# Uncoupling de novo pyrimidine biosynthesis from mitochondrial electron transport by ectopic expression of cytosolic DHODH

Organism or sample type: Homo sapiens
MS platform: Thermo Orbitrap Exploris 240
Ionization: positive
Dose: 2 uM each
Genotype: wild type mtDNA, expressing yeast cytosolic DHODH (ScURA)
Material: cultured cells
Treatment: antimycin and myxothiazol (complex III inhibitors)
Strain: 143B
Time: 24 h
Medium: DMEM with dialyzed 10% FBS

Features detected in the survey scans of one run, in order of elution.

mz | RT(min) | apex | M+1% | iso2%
274.910 | 19.02 | 1.4e5 | - | -
171.113 | 19.04 | 7.7e5 | - | -
315.301 | 19.04 | 2.7e5 | - | -
194.085 | 19.05 | 4.0e5 | - | -
128.954 | 19.20 | 5.5e5 | - | -
194.085 | 19.28 | 4.2e5 | - | -
184.181 | 19.28 | 1.8e5 | - | -
143.154 | 19.29 | 8.4e4 | - | -
128.954 | 19.37 | 5.3e5 | - | -
239.149 | 19.39 | 3.8e5 | - | -
128.954 | 19.45 | 5.2e5 | - | -
212.212 | 19.57 | 1.8e5 | - | -
128.954 | 19.62 | 4.9e5 | - | -
230.248 | 19.68 | 6.3e4 | - | -
171.149 | 19.80 | 5.0e5 | - | -
128.954 | 19.80 | 4.9e5 | - | -
171.113 | 19.83 | 6.0e5 | - | -
171.113 | 20.07 | 6.3e5 | - | -
194.085 | 20.09 | 3.4e5 | - | -
128.954 | 20.19 | 4.5e5 | - | -
171.113 | 20.28 | 6.7e5 | - | -
194.085 | 20.32 | 3.2e5 | - | -
240.144 | 20.45 | 8.9e4 | - | -
128.954 | 20.46 | 4.4e5 | - | -
171.149 | 20.53 | 5.0e5 | - | -
217.107 | 20.54 | 6.3e4 | - | -
171.113 | 20.58 | 7.3e5 | - | -
85.076 | 20.67 | 2.5e5 | - | -
98.071 | 20.67 | 1.5e5 | - | -
103.087 | 20.67 | 9.7e4 | - | -
240.144 | 20.75 | 1.1e5 | - | -
128.954 | 20.79 | 4.3e5 | - | -
239.149 | 20.80 | 3.7e5 | - | -
171.113 | 20.82 | 7.8e5 | - | -
171.113 | 20.87 | 7.9e5 | - | -
128.954 | 20.88 | 4.2e5 | - | -
217.107 | 20.95 | 6.4e4 | - | -
85.076 | 20.97 | 2.0e5 | - | -
103.087 | 20.97 | 8.7e4 | - | -
171.113 | 20.98 | 8.3e5 | - | -
194.085 | 20.98 | 3.5e5 | - | -
171.113 | 21.11 | 8.5e5 | - | -
128.954 | 21.11 | 4.2e5 | - | -
170.096 | 21.23 | 6.3e4 | - | -
128.954 | 21.27 | 4.0e5 | - | -
171.113 | 21.35 | 9.0e5 | - | -
194.085 | 21.63 | 3.7e5 | - | -
171.113 | 21.69 | 9.6e5 | - | -
240.144 | 21.73 | 1.1e5 | - | -
130.159 | 21.76 | 1.8e5 | - | -
98.071 | 21.85 | 1.1e5 | - | -
103.087 | 21.85 | 8.8e4 | - | -
171.113 | 21.87 | 9.9e5 | - | -
83.060 | 21.87 | 6.8e4 | - | -
171.113 | 21.95 | 1.0e6 | - | -
171.149 | 21.95 | 5.1e5 | - | -
171.113 | 22.16 | 1.0e6 | - | -
194.085 | 22.16 | 3.9e5 | - | -
171.113 | 22.24 | 1.0e6 | - | -
194.085 | 22.31 | 3.8e5 | - | -
114.091 | 22.31 | 1.1e5 | - | -
217.107 | 22.31 | 6.9e4 | - | -
171.113 | 22.32 | 1.0e6 | - | -
171.149 | 22.42 | 4.8e5 | - | -
70.065 | 22.45 | 7.6e4 | - | -
194.085 | 22.52 | 4.1e5 | - | -
98.071 | 22.58 | 1.4e5 | - | -
85.076 | 22.71 | 2.4e5 | - | -
103.087 | 22.71 | 1.3e5 | - | -
194.085 | 22.77 | 4.0e5 | - | -
240.144 | 22.87 | 1.0e5 | - | -
194.085 | 22.90 | 4.3e5 | - | -
239.149 | 22.90 | 3.5e5 | - | -
104.071 | 22.95 | 9.7e5 | - | -
171.149 | 22.95 | 5.0e5 | - | -
